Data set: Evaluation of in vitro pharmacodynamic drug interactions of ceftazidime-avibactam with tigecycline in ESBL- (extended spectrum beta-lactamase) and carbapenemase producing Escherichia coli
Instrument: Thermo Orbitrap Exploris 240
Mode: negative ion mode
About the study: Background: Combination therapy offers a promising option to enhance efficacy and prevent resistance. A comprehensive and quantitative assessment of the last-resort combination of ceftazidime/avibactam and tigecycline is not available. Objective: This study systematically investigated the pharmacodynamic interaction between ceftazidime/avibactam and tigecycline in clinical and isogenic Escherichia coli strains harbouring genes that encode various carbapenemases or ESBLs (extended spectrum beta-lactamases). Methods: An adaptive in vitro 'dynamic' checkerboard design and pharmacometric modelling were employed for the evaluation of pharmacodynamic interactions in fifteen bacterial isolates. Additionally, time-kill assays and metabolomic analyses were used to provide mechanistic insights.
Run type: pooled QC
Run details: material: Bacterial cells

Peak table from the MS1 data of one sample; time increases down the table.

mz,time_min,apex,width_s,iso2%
146.9661,8.00,9.9e4,3,-
213.8799,8.00,9.7e4,4,-
232.8538,8.00,9.6e4,3,-
258.7643,8.00,8.7e4,3,-
83.0252,8.01,9.2e5,5,-
123.9022,8.01,2.8e5,6,-
203.0233,8.01,1.8e5,51,-
202.0265,8.01,1.6e5,51,-
125.9005,8.01,1.2e5,6,-
105.9896,8.01,1.0e5,5,-
232.9756,8.01,9.5e4,46,-
241.2175,8.01,8.4e4,52,-
89.0245,8.03,1.5e6,6,-
116.9726,8.03,2.5e5,8,-
196.9944,8.03,1.2e5,3,-
106.0412,8.03,9.4e4,16,-
94.9655,8.03,9.0e4,2,-
221.0308,8.04,5.8e5,2,-
179.0383,8.04,1.9e5,3,-
102.0562,8.04,1.4e5,9,-
242.9667,8.04,1.3e5,43,-
221.1548,8.04,8.9e4,4,-
118.9697,8.04,8.8e4,9,-
157.0177,8.05,2.1e5,2,-
240.9698,8.05,2.1e5,46,-
402.8338,8.05,1.4e5,4,-
115.0402,8.05,1.3e5,54,-
404.8309,8.05,1.1e5,6,-
304.8563,8.05,1.0e5,6,-
500.8104,8.05,1.0e5,4,-
306.8535,8.05,9.7e4,4,-
244.9655,8.05,9.5e4,36,-
600.7848,8.05,8.4e4,4,-
61.0181,8.06,1.9e6,4,-
61.9884,8.06,1.6e6,11,-
299.0026,8.06,2.6e5,14,-
121.0297,8.06,1.1e5,52,-
136.9417,8.06,9.1e4,7,-
502.8074,8.06,8.5e4,6,-
118.9309,8.07,1.7e5,9,-
610.8134,8.08,1.1e5,3,-
510.8391,8.08,1.1e5,7,-
422.8911,8.08,1.0e5,8,-
414.8599,8.08,9.8e4,8,-
828.8138,8.08,8.2e4,5,-
436.9067,8.09,1.5e6,6,25
338.9296,8.09,1.5e6,7,25
646.8756,8.09,1.5e6,5,38
426.8780,8.09,9.8e5,7,61
328.9007,8.09,9.7e5,7,49
524.8545,8.09,5.7e5,6,66
622.8311,8.09,3.2e5,7,89
238.9941,8.09,2.9e5,11,-
230.9235,8.09,2.7e5,6,-
159.9654,8.09,2.3e5,15,-
720.8080,8.09,1.9e5,6,-
412.8624,8.09,1.6e5,6,-
842.8292,8.09,1.6e5,5,58
128.9597,8.09,1.5e5,8,-
356.9416,8.09,1.4e5,6,-
430.8732,8.09,1.2e5,7,-
528.8498,8.09,1.1e5,6,-
820.7823,8.09,9.1e4,6,-
626.8264,8.09,8.3e4,5,-
534.8833,8.10,6.2e5,6,40
434.9484,8.10,5.8e5,9,25
744.8527,8.10,5.2e5,5,50
336.9713,8.10,5.1e5,10,13
632.8600,8.10,4.0e5,6,42
240.9524,8.10,4.0e5,6,-
532.9251,8.10,2.8e5,8,37
396.9801,8.10,2.0e5,11,34
552.8946,8.10,1.7e5,4,-
730.8369,8.10,1.5e5,6,-
650.8719,8.10,1.3e5,4,-
722.8055,8.10,1.3e5,7,-
420.9329,8.10,1.1e5,11,-
408.9121,8.10,1.0e5,8,-
818.7849,8.10,9.7e4,6,-
332.8961,8.10,9.2e4,7,-
732.8352,8.10,8.3e4,6,-
454.9180,8.11,2.4e5,6,-
494.9567,8.11,2.1e5,7,29
314.8850,8.11,1.3e5,7,-
324.9139,8.11,9.0e4,7,-
506.8886,8.11,8.2e4,7,-
61.0181,8.12,2.1e6,4,-
156.9645,8.12,4.4e5,7,-
156.9855,8.12,2.6e5,8,-
156.9842,8.12,1.3e5,7,-
322.9555,8.12,8.4e4,12,-
630.9017,8.13,1.5e5,8,-
453.8969,8.13,1.0e5,8,-
157.0186,8.14,3.0e5,3,-
179.0382,8.15,1.4e5,3,-
127.0014,8.17,3.1e5,12,-
235.9739,8.19,2.7e5,48,-
179.0383,8.19,1.6e5,9,-
352.2135,8.19,1.3e5,6,-
212.1155,8.19,9.4e4,4,-
89.0245,8.20,1.1e6,8,-
221.0309,8.20,4.5e5,6,8
234.9760,8.20,2.4e5,49,-
201.0257,8.21,1.4e6,19,2
585.3434,8.21,1.4e5,13,-
61.9884,8.25,1.2e6,2,-
134.0474,8.25,9.0e4,46,-
136.8634,8.27,1.3e5,6,-
105.9896,8.28,9.7e4,36,-
61.0181,8.30,1.9e6,6,-
146.9661,8.31,2.5e5,3,-
136.8633,8.31,1.5e5,2,-
187.0101,8.31,8.7e4,42,-
61.0183,8.32,1.9e6,2,-
83.0252,8.32,7.0e5,6,-
85.9997,8.32,9.7e4,36,-
61.0182,8.33,1.9e6,6,-
143.9916,8.33,1.1e5,15,-
89.0245,8.34,1.0e6,6,-
61.0182,8.35,1.9e6,2,-
123.9022,8.35,3.5e5,12,-
201.0257,8.36,1.4e6,7,-
236.9715,8.36,8.8e4,49,-
61.0182,8.37,1.9e6,3,-
162.9401,8.37,5.6e5,12,-
217.0032,8.37,5.2e5,49,-
75.0088,8.37,2.3e5,4,-
83.0252,8.39,5.8e5,9,-
223.7986,8.39,1.7e5,21,-
89.0245,8.40,9.4e5,5,-
136.8634,8.41,2.3e5,8,-
155.8744,8.41,9.5e4,22,-
158.9892,8.42,3.7e5,15,-
182.9217,8.42,9.3e4,19,-
179.0383,8.42,8.1e4,5,-
180.9238,8.43,2.4e5,19,-
75.0088,8.43,2.3e5,24,-
221.8008,8.44,1.5e5,21,-
61.0182,8.45,1.9e6,11,-
142.9754,8.46,3.2e5,18,-
136.8634,8.47,2.2e5,9,-
146.9661,8.48,1.5e6,12,-
65.0146,8.48,1.3e5,51,-
61.0182,8.51,1.8e6,4,-
89.0245,8.51,9.0e5,6,-
225.7961,8.51,9.3e4,22,-
83.0252,8.54,4.6e5,4,-
250.9818,8.56,9.1e4,23,-
73.0296,8.57,2.9e5,21,-
146.9662,8.58,1.5e6,5,-
168.8365,8.58,4.7e5,3,-
61.0182,8.59,1.9e6,2,-
116.9727,8.60,1.3e5,13,-
123.9023,8.62,4.0e5,17,-
179.0384,8.62,1.1e5,10,-
125.8993,8.62,9.8e4,36,-
61.0182,8.63,2.0e6,9,-
83.0252,8.63,4.5e5,6,-
155.0020,8.63,2.8e5,16,5
201.0257,8.65,1.3e6,6,-
125.9005,8.65,1.4e5,36,-
136.8634,8.66,2.8e5,4,-
132.8680,8.67,1.2e6,28,-
134.8651,8.67,6.0e5,29,-
134.8663,8.69,2.5e5,32,-
179.0383,8.69,1.0e5,4,-
134.8948,8.70,4.1e5,7,-
123.9023,8.70,3.9e5,4,-
136.8634,8.70,2.9e5,3,-
176.8264,8.70,1.3e5,9,-
168.8365,8.71,1.2e6,8,-
170.8335,8.72,2.0e6,9,44
174.8274,8.72,1.5e5,9,-
136.8919,8.72,1.1e5,7,-
174.8292,8.73,4.0e5,9,-
116.9287,8.73,1.2e5,13,-
194.9061,8.73,1.0e5,9,-
197.8525,8.73,9.9e4,9,32
195.8555,8.73,8.6e4,9,-
208.9349,8.74,1.3e5,17,-
137.1047,8.76,2.1e5,11,-
236.9531,8.76,8.2e4,9,-
119.9472,8.77,2.7e5,19,-
180.9238,8.77,1.9e5,2,-
121.9442,8.77,9.7e4,4,-
182.9218,8.77,8.1e4,2,-
83.0252,8.78,6.1e5,7,-
244.0552,8.78,2.2e5,2,-
221.0308,8.79,1.3e6,2,-
159.0777,8.79,7.3e5,3,-
352.2136,8.79,1.9e5,2,-
585.3434,8.79,1.3e5,2,-
143.9915,8.80,1.1e6,4,-
403.0006,8.80,9.6e5,4,-
320.9972,8.80,6.0e5,3,-
649.0090,8.80,5.5e5,21,-
241.0807,8.80,4.3e5,4,-
470.9876,8.80,1.8e5,2,-
388.9852,8.80,1.6e5,2,-
61.2263,8.81,1.1e6,2,-
485.0035,8.81,9.3e5,4,-
141.0117,8.81,6.1e5,2,-
447.0352,8.81,4.9e5,21,-
282.9757,8.81,3.4e5,11,-
390.0011,8.81,2.8e5,3,-
198.9757,8.81,2.2e5,16,-
427.0190,8.81,2.0e5,2,-
345.0157,8.81,1.9e5,2,-
118.9697,8.82,8.0e5,10,-
358.9954,8.82,5.7e5,11,-
731.0120,8.82,3.5e5,4,-
362.9823,8.83,2.0e6,11,31
280.9787,8.83,1.0e6,9,-
526.9880,8.83,1.0e6,11,-
608.9908,8.83,6.6e5,9,-
790.5348,8.83,4.4e5,9,-
96.7572,8.83,4.4e5,7,-
76.2564,8.83,3.7e5,2,-
172.9581,8.83,2.8e5,4,-
387.0100,8.84,1.5e6,6,-
305.0115,8.84,1.3e6,6,-
756.5411,8.84,6.2e5,4,-
872.5380,8.84,5.4e5,6,-
690.9935,8.84,5.0e5,6,-
523.0010,8.84,4.7e5,9,-
223.0129,8.84,4.1e5,3,-
117.2580,8.84,2.7e5,9,-
348.9663,8.84,1.8e5,4,-
374.0145,8.85,1.6e6,12,-
444.9852,8.85,1.5e6,9,-
879.5459,8.85,1.0e6,10,-
620.0227,8.85,9.5e5,11,-
799.0462,8.85,5.9e5,12,-
881.0492,8.85,3.7e5,6,-
430.9693,8.85,2.5e5,4,-
137.7592,8.85,2.2e5,4,-
126.9818,8.85,1.9e5,7,-
70.3380,8.86,1.4e6,11,-
783.0253,8.86,1.3e6,11,-
292.0109,8.86,1.1e6,9,-
797.5428,8.86,1.0e6,7,-
790.0336,8.86,7.3e5,8,-
440.9984,8.86,6.2e5,12,-
76.2564,8.86,4.4e5,2,-
528.9849,8.86,4.2e5,9,-
223.0653,8.86,2.9e5,14,-
456.0174,8.87,1.4e6,13,-
756.0393,8.87,1.3e6,7,-
865.0283,8.87,7.4e5,11,-
79.4496,8.87,6.3e5,9,-
446.9824,8.87,6.2e5,7,-
838.5441,8.88,1.5e6,9,-
276.9918,8.88,5.2e5,7,-
88.5610,8.88,2.2e5,6,-
831.0350,8.89,9.0e5,9,-
390.0344,8.89,5.2e5,11,-
749.0312,8.89,4.9e5,7,-
76.2565,8.89,4.1e5,7,-
605.0037,8.89,3.3e5,9,-
469.0575,8.89,3.2e5,10,-
210.0079,8.89,2.9e5,6,-
117.2585,8.89,2.7e5,10,-
445.9885,8.89,2.2e5,6,-
687.0069,8.89,2.2e5,12,-
551.0428,8.90,1.6e6,7,-
880.0471,8.90,1.1e6,11,-
872.0356,8.90,9.9e5,6,-
387.0479,8.90,6.0e5,11,-
468.8936,8.90,4.2e5,10,-
387.0111,8.91,1.6e6,11,-
305.0386,8.91,5.8e5,11,-
308.0310,8.92,3.1e5,11,-
82.0031,8.92,2.6e5,9,-
469.0488,8.93,7.9e5,6,-
365.0321,8.93,4.8e5,17,-
158.9393,8.93,4.6e5,20,-
304.9530,8.94,4.9e5,9,-
727.0184,8.94,4.1e5,4,-
172.9581,8.94,3.0e5,9,-
141.0262,8.94,2.7e5,9,-
141.0070,8.94,2.5e5,6,-
867.0190,8.95,2.8e5,8,-
127.9967,8.95,2.3e5,7,-
416.0535,8.96,4.1e5,7,-
420.0605,8.97,1.2e6,6,-
502.0632,8.97,9.2e5,7,-
567.0062,8.97,6.4e5,14,-
88.0405,8.97,5.7e5,12,-
334.0500,8.97,3.5e5,7,-
60.0180,8.97,2.5e5,9,-
143.0238,8.97,2.4e5,7,-
498.0559,8.98,5.9e5,7,-
256.0539,8.98,4.5e5,9,-
283.0287,8.98,4.2e5,43,-
768.0201,8.98,3.8e5,7,-
223.0129,8.98,3.3e5,4,-
809.0221,8.98,2.5e5,5,-
580.0591,8.98,2.2e5,4,-
252.0465,8.98,1.6e5,5,-
92.0476,8.99,1.4e6,11,-
338.0571,8.99,8.6e5,7,-
666.0687,8.99,4.8e5,6,-
662.0618,8.99,2.9e5,5,-
731.0118,8.99,2.8e5,14,-
656.9963,8.99,2.2e5,20,-
486.0066,8.99,1.6e5,9,-
406.0452,8.99,1.5e5,4,-
170.0436,9.00,8.6e5,6,-
584.0657,9.00,6.3e5,8,-
748.0714,9.00,4.0e5,7,-
305.0987,9.00,3.6e5,5,-
387.1347,9.00,3.1e5,4,-
96.7576,9.00,2.4e5,4,-
850.0227,9.00,1.9e5,9,-
509.0218,9.00,1.9e5,10,-
554.0066,9.01,1.6e5,8,-
293.0119,9.01,1.4e5,6,-
140.9946,9.02,1.2e6,12,-
305.0137,9.02,6.9e5,4,-
141.0093,9.02,2.1e5,6,-
529.0380,9.02,1.9e5,5,-
375.1791,9.02,1.4e5,6,-
813.0152,9.03,1.5e5,7,-
129.0057,9.03,1.2e5,6,-
307.9978,9.03,1.1e5,19,-
196.9945,9.04,4.7e5,12,-
323.0840,9.04,3.0e5,6,-
487.0902,9.04,2.8e5,4,-
137.1046,9.04,1.8e5,6,-
650.0123,9.04,1.8e5,3,-
634.9940,9.04,1.2e5,6,-
469.1645,9.04,1.2e5,4,-
225.9947,9.04,1.1e5,11,-
61.9884,9.06,1.3e6,9,-
390.0013,9.06,3.7e5,10,-
574.9934,9.06,1.9e5,9,-
115.0402,9.06,9.9e4,104,-
241.0808,9.07,1.2e6,6,-
143.9916,9.07,1.1e6,27,-
159.0777,9.07,9.5e5,6,-
320.9972,9.07,4.8e5,22,-
405.0872,9.07,2.6e5,5,-
244.0552,9.07,2.6e5,4,-
569.0926,9.07,1.7e5,4,-
492.9907,9.07,1.7e5,9,-
404.0042,9.07,1.3e5,6,-
156.9124,9.07,1.3e5,6,-
388.9851,9.07,1.3e5,22,-
410.9879,9.07,1.1e5,11,-
470.9879,9.07,1.0e5,22,-
738.9994,9.08,1.6e5,10,-
527.9918,9.08,8.7e4,4,-
345.0159,9.09,2.5e5,22,-
472.0039,9.10,1.9e5,14,-
821.0021,9.10,9.0e4,8,-
223.0273,9.11,1.5e5,4,-
170.0920,9.11,1.1e5,136,-
119.0730,9.11,9.3e4,28,-
141.0302,9.11,9.1e4,6,-
305.0142,9.13,3.1e5,5,-
106.0412,9.13,1.1e5,3,-
223.0131,9.13,9.9e4,7,-
682.0700,9.13,9.4e4,6,-
450.0771,9.14,1.0e6,11,-
532.0799,9.14,6.8e5,11,-
190.0520,9.14,3.5e5,17,-
696.0853,9.14,2.3e5,9,-
207.0421,9.15,1.4e6,14,-
267.1181,9.15,1.1e6,7,-
200.0542,9.15,3.3e5,11,-
118.0511,9.15,2.6e5,11,-
142.0233,9.15,9.5e4,12,-
446.0637,9.15,8.7e4,9,-
286.0707,9.16,9.1e5,11,-
614.0827,9.16,4.0e5,9,-
203.0643,9.16,3.4e5,11,-
266.1148,9.16,1.5e5,7,-
263.1047,9.16,1.2e5,7,-
600.0671,9.16,1.1e5,8,-
206.0388,9.16,1.1e5,9,-
203.0289,9.16,9.7e4,6,-
367.0708,9.16,8.8e4,4,-
513.1272,9.16,8.2e4,4,-
349.1214,9.16,8.1e4,6,-
368.0742,9.17,1.2e6,10,-
518.0643,9.17,1.2e5,14,-
180.0232,9.17,1.1e5,14,-
451.0804,9.17,1.1e5,9,-
778.0882,9.17,1.1e5,9,-
141.0626,9.17,8.5e4,6,-
436.0615,9.18,2.0e5,13,-
234.9760,9.18,1.4e5,58,-
387.0431,9.18,1.1e5,6,-
76.0315,9.19,3.0e5,12,-
121.0612,9.19,2.4e5,12,-
354.0585,9.20,1.5e5,14,-
223.0273,9.20,1.3e5,4,-
267.2331,9.20,1.2e5,377,-
352.2136,9.24,2.1e5,21,-
85.0296,9.25,3.8e5,4,-
